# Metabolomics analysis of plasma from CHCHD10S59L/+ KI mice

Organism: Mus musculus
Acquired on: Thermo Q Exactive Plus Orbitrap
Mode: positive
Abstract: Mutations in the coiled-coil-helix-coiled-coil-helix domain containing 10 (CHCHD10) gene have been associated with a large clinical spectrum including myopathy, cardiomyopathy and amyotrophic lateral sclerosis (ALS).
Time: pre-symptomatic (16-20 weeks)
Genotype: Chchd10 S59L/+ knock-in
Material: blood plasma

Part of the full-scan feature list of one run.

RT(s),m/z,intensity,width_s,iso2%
126,272.161,3.5e5,6,-
127,163.076,6.9e5,7,-
127,284.208,5.6e5,6,-
127,561.359,3.6e5,6,-
127,256.176,7.8e5,6,-
127,347.198,4.9e5,5,-
127,223.989,3.4e5,69,-
128,240.153,6.7e5,5,-
128,216.124,3.9e5,4,-
128,301.177,1.9e6,6,-
128,304.301,9.0e5,5,-
128,204.070,8.1e5,4,-
128,188.092,3.9e5,4,-
128,403.207,3.8e5,4,-
128,361.232,3.3e5,4,-
128,759.516,7.7e5,3,19
128,115.051,5.8e5,5,-
128,187.145,5.3e5,7,-
128,346.235,3.9e5,6,-
129,266.114,7.5e5,4,-
129,151.097,3.5e5,22,-
130,169.069,3.3e5,5,-
130,220.089,7.4e5,10,-
130,376.170,3.7e5,7,-
130,196.097,3.6e5,4,-
130,330.240,3.4e5,9,-
130,299.197,5.6e5,4,-
130,326.379,4.5e5,3,-
131,151.062,5.7e5,11,-
131,265.101,5.0e5,7,-
131,442.293,1.8e6,6,-
131,97.066,1.8e6,6,-
131,225.160,3.9e5,13,-
132,245.150,4.6e5,4,-
132,142.095,6.5e5,6,-
132,70.066,5.7e5,29,-
133,514.285,7.3e5,9,-
133,531.311,5.8e5,8,-
133,256.105,3.6e5,4,-
133,469.254,8.4e5,7,-
133,130.050,1.1e6,3,-
133,172.061,5.1e5,3,-
133,154.070,9.8e5,5,-
133,239.078,4.3e5,5,-
134,190.071,1.2e6,3,-
134,108.045,7.9e5,5,-
134,100.040,5.0e5,5,-
134,219.077,1.9e6,5,-
134,177.066,6.5e5,5,-
134,138.050,5.4e5,5,-
135,254.095,1.3e6,9,35
135,417.259,6.7e5,6,-
135,270.182,4.9e5,9,-
135,415.243,7.7e5,6,-
136,130.160,4.0e5,28,-
136,285.218,1.4e6,18,-
136,95.086,1.3e6,23,-
136,377.227,1.1e6,4,-
136,427.243,3.2e5,5,-
136,201.143,1.4e6,7,-
136,112.113,7.8e5,8,-
136,139.123,5.6e5,29,-
136,109.032,4.2e5,4,-
137,185.165,6.9e5,6,-
137,403.244,3.3e5,6,-
138,183.113,2.3e6,8,-
138,141.111,6.0e5,8,-
138,88.076,1.9e6,34,-
138,259.166,1.4e6,6,-
139,123.081,7.6e5,12,-
139,377.218,5.6e5,4,-
140,268.105,7.9e5,7,-
140,301.140,5.8e5,5,-
140,254.187,1.8e6,8,-
140,356.255,1.4e6,9,-
140,378.165,1.1e6,5,-
140,344.215,1.1e6,5,33
140,509.285,4.1e5,6,-
140,287.197,1.5e6,5,-
140,207.150,8.2e5,7,-
140,272.198,7.6e5,7,-
140,467.238,5.9e5,11,-
141,222.122,6.1e5,4,-
141,402.186,3.9e5,3,-
141,173.129,5.5e5,5,-
141,225.113,4.9e5,6,-
141,237.088,5.1e5,4,-
141,230.139,1.7e6,7,-
141,300.203,1.2e6,6,-
141,228.124,6.2e5,4,-
141,249.088,4.1e5,6,-
141,290.208,3.5e5,2,-
142,283.176,1.6e6,6,-
142,196.134,7.9e5,8,-
142,210.038,6.3e5,3,-
142,293.096,4.4e5,5,-
142,267.133,4.3e5,4,-
142,264.121,1.5e6,4,-
142,271.202,7.9e5,20,-
142,391.206,6.9e5,7,-
142,246.098,5.9e5,8,-
142,276.109,4.7e5,5,-
142,105.071,4.6e5,10,-
142,184.134,3.2e5,8,-
142,168.139,7.6e5,8,-
142,389.227,3.8e5,6,-
142,287.161,3.6e5,5,-
143,243.143,1.1e6,7,-
143,151.112,8.8e5,7,-
143,133.102,7.6e5,7,-
143,243.123,6.0e5,8,-
143,271.050,5.7e5,4,-
143,102.056,4.1e5,9,-
143,188.056,4.0e5,5,-
143,72.082,3.9e5,22,-
143,233.064,3.2e5,3,-
143,288.077,7.7e5,3,-
143,170.045,4.6e5,5,-
143,179.107,4.3e5,6,-
143,142.050,4.1e5,6,-
143,166.087,9.2e5,27,-
143,184.061,3.2e5,8,-
143,417.222,2.1e6,8,-
143,416.112,2.1e6,5,33
143,432.241,1.7e6,6,8
143,305.078,7.2e5,4,-
143,424.170,5.7e5,6,-
143,120.081,4.1e5,7,-
143,339.070,3.7e5,3,-
143,210.124,3.5e5,5,-
143,322.202,3.3e5,12,-
144,298.116,1.4e6,8,-
144,162.055,5.9e5,4,-
144,314.197,3.8e5,10,-
144,166.073,1.4e6,6,-
144,217.061,1.1e6,5,-
144,257.114,1.1e6,6,-
144,390.222,6.8e5,6,-
144,153.091,3.6e5,8,-
144,163.031,1.4e6,10,-
144,128.062,3.9e5,5,-
144,167.008,3.4e5,3,-
145,244.080,8.5e5,7,-
145,410.053,5.8e5,10,-
145,115.054,4.7e5,6,-
145,233.983,4.6e5,11,-
145,165.011,8.6e5,10,-
145,141.010,4.3e5,6,-
145,189.047,1.5e6,10,33
145,166.042,1.2e6,10,33
145,315.192,1.1e6,5,-
145,208.071,9.5e5,6,-
145,235.072,8.2e5,5,-
145,165.047,5.5e5,6,-
145,165.028,4.9e5,7,-
146,206.074,2.3e6,10,-
146,471.269,2.0e6,6,-
146,275.994,4.9e5,12,-
146,151.031,4.7e5,10,-
146,144.983,3.9e5,19,-
146,427.207,3.2e5,4,-
146,199.101,4.2e5,8,-
147,128.016,6.7e5,10,-
147,149.101,6.6e5,31,-
147,413.227,5.5e5,20,-
147,235.093,7.8e5,14,-
147,106.087,1.5e6,2,-
148,145.050,2.4e6,9,-
148,163.060,9.8e5,8,-
148,69.034,3.5e5,9,-
148,85.029,2.3e6,9,-
148,498.290,5.1e5,8,-
148,340.395,5.3e5,16,-
148,462.269,3.6e5,10,-
148,480.279,1.8e6,10,-
148,516.300,1.2e6,10,-
148,516.363,5.7e5,18,-
148,533.327,5.6e5,6,-
149,449.150,5.0e5,9,-
149,365.107,4.9e5,8,-
149,97.029,1.2e6,6,-
149,325.114,3.9e5,5,-
150,83.061,1.2e6,5,-
150,360.151,7.6e5,5,-
150,466.177,5.9e5,9,-
150,149.101,6.6e5,3,-
150,109.029,4.3e5,7,-
150,271.166,8.8e5,7,-
151,168.033,1.1e6,5,-
151,294.004,7.7e5,10,-
151,127.039,9.4e5,8,-
151,164.038,4.0e5,5,-
151,126.022,1.6e6,5,-
152,427.118,1.3e6,6,-
152,74.097,7.8e5,3,-
152,404.210,3.9e5,13,-
152,378.165,6.7e5,5,-
152,421.239,3.6e5,6,-
152,200.056,3.5e5,3,-
153,74.097,9.5e5,1,-
153,217.082,7.3e5,4,-
153,392.201,6.7e5,15,-
153,143.118,6.2e5,5,-
153,221.165,4.2e5,6,-
153,271.093,4.2e5,4,-
153,426.186,4.0e5,4,-
153,420.235,1.7e6,7,-
153,403.206,1.4e6,14,-
154,223.145,1.8e6,7,-
154,212.067,6.0e5,3,-
154,220.082,4.9e5,6,-
154,197.165,4.5e5,6,-
154,369.430,4.1e5,7,-
154,134.045,3.9e5,3,-
154,212.140,7.5e5,5,-
154,186.124,5.5e5,6,-
154,367.272,3.9e5,11,-
154,187.145,8.8e5,6,-
154,213.124,5.4e5,4,-
155,230.150,1.3e6,5,-
155,428.220,7.1e5,6,-
155,241.082,6.0e5,4,-
155,443.238,3.9e5,16,-
155,181.053,8.0e5,4,-
155,300.145,6.6e5,5,-
155,410.266,4.4e5,5,-
155,103.051,4.2e5,4,-
155,390.185,3.9e5,7,-
155,278.176,7.3e5,8,-
155,215.085,5.3e5,7,-
155,248.113,3.7e5,4,-
155,279.084,1.3e6,6,-
155,257.075,9.7e5,4,-
156,361.195,1.6e6,13,-
156,186.149,1.1e6,8,-
156,395.255,7.8e5,9,-
156,242.187,5.0e5,8,-
156,199.181,9.1e5,9,-
156,273.049,3.4e5,4,-
156,228.124,7.2e5,8,-
157,395.401,5.5e5,6,-
157,312.131,6.6e5,5,-
157,228.135,3.5e5,5,-
157,191.107,4.0e5,35,-
158,363.211,9.0e5,15,-
158,373.196,7.5e5,15,-
158,238.165,3.6e5,6,-
158,212.165,3.5e5,8,-
158,132.102,1.7e6,43,-
158,140.082,1.2e6,3,-
158,206.045,8.4e5,9,-
158,291.244,6.5e5,11,-
158,364.123,5.6e5,4,-
158,419.238,4.8e5,14,-
158,325.249,1.2e6,4,-
158,225.160,3.5e5,9,-
159,319.224,5.9e5,6,-
159,112.051,1.5e6,6,-
160,216.124,1.2e6,7,-
160,139.076,3.9e5,7,-
160,487.264,3.9e5,17,-
160,156.102,1.3e6,6,-
160,485.248,6.2e5,18,-
160,445.254,3.4e5,12,-
161,296.137,3.8e5,6,-
161,204.087,9.5e5,15,-
161,464.244,4.1e5,9,-
161,278.107,3.3e5,6,-
162,344.229,1.5e6,6,-
162,83.061,1.4e6,11,-
162,430.391,6.1e5,5,-
162,327.202,6.1e5,6,-
162,138.055,5.2e5,13,-
162,163.087,3.8e5,9,-
163,561.359,1.5e6,11,-
163,405.222,1.2e6,14,-
163,414.338,1.4e6,15,-
163,383.266,9.9e5,8,-
164,535.333,4.2e5,11,-
165,301.177,7.6e5,6,-
165,391.341,4.8e5,14,-
165,253.101,7.8e5,8,-
167,447.233,1.7e6,15,-
167,393.222,4.7e5,10,-
167,261.145,4.3e5,5,-
169,223.093,9.2e5,7,-
169,185.165,3.8e5,9,-
169,186.077,3.6e5,16,-
170,226.155,1.6e6,8,-
170,222.098,3.8e5,15,-
170,244.166,1.0e6,8,-
171,530.343,1.7e6,28,5
171,284.332,6.4e5,14,-
171,358.198,6.2e5,6,-
171,228.171,3.4e5,8,-
172,169.076,9.4e5,9,-
172,243.080,7.8e5,8,-
172,72.045,4.5e5,7,-
172,150.055,3.7e5,8,-
172,244.191,5.5e5,10,-
172,179.044,3.6e5,8,-
173,207.039,4.9e5,9,-
173,138.995,3.9e5,7,-
173,130.159,2.0e6,12,-
173,237.106,1.6e6,11,-
173,225.050,5.3e5,8,-
173,376.179,3.3e5,11,-
173,205.042,1.5e6,9,-
173,177.047,9.9e5,9,-
173,163.031,5.7e5,8,-
173,195.057,4.5e5,6,-
174,223.053,1.6e6,8,-
175,390.338,1.6e6,15,-
175,375.175,1.6e6,14,-
175,258.109,8.1e5,6,-
175,275.161,1.6e6,5,-
175,370.369,1.5e6,14,-
175,83.061,1.2e6,5,-
176,342.338,2.3e6,13,-
176,217.119,1.7e6,6,-
176,390.194,1.1e6,12,-
176,385.159,8.7e5,13,-
176,368.354,6.7e5,14,-
176,599.505,6.0e5,8,-
176,391.207,4.9e5,12,-
176,503.259,3.6e5,19,-
176,257.304,6.6e5,12,-
176,262.177,3.5e5,5,-
176,335.160,2.0e6,11,-
178,165.103,6.5e5,6,-
179,284.161,6.8e5,6,-
179,255.135,4.6e5,4,-
180,412.145,2.1e6,10,-
180,402.359,8.4e5,15,-
180,604.540,3.4e5,10,-
181,74.097,2.4e6,33,-
181,88.076,2.2e6,34,-
181,269.150,6.2e5,5,-
181,603.537,7.2e5,10,-
181,445.253,4.6e5,13,-
182,327.193,4.6e5,5,-
182,195.123,4.3e5,33,-
182,413.148,4.0e5,9,-
182,227.103,3.8e5,6,-
183,449.248,5.3e5,18,-
183,407.201,7.4e5,8,-
183,335.180,6.0e5,10,-
183,151.097,3.5e5,33,-
183,226.100,1.3e6,6,-
183,359.143,1.0e6,11,-
183,211.070,7.5e5,6,-
183,72.082,4.3e5,18,-
183,211.047,3.9e5,5,-
183,84.045,3.6e5,5,-
183,388.255,1.6e6,7,-
184,223.053,1.0e6,5,-
184,207.039,5.9e5,5,-
184,156.102,5.5e5,9,-
184,153.028,5.4e5,6,-
184,130.050,1.4e6,4,-
184,209.073,2.0e6,6,-
184,205.042,2.0e6,5,-
184,202.108,1.2e6,6,-
184,179.044,9.3e5,5,-
184,228.097,4.6e5,6,-
184,117.070,4.2e5,5,-
184,222.069,2.0e6,5,28
184,151.031,1.9e6,8,-
184,361.159,8.5e5,11,-
184,142.078,5.0e5,5,-
184,225.050,4.2e5,5,-
184,130.062,3.8e5,5,-
185,178.050,3.6e5,5,-
185,353.208,3.6e5,6,-
185,191.063,3.4e5,6,-
186,83.061,1.4e6,10,-
186,119.086,5.0e5,7,-
186,207.106,4.3e5,42,-
186,443.201,3.4e5,15,-
187,137.096,8.2e5,8,-
187,180.102,5.2e5,4,-
187,297.173,4.5e5,3,-
187,331.187,4.2e5,5,-
187,576.508,3.6e5,4,-
187,410.212,4.7e5,8,-
187,106.087,1.8e6,213,-
187,477.243,1.1e6,25,-
187,150.059,6.2e5,3,-
187,67.055,3.7e5,3,-
188,197.129,2.0e6,7,-
188,86.061,1.3e6,7,-
188,136.112,1.2e6,7,-
188,128.016,7.8e5,2,-
188,240.192,5.5e5,4,-
188,237.812,5.1e5,3,-
188,419.201,4.0e5,2,-
188,238.194,2.0e6,4,-
188,115.054,1.4e6,2,-
188,228.269,7.7e5,10,-
188,575.505,7.4e5,11,-
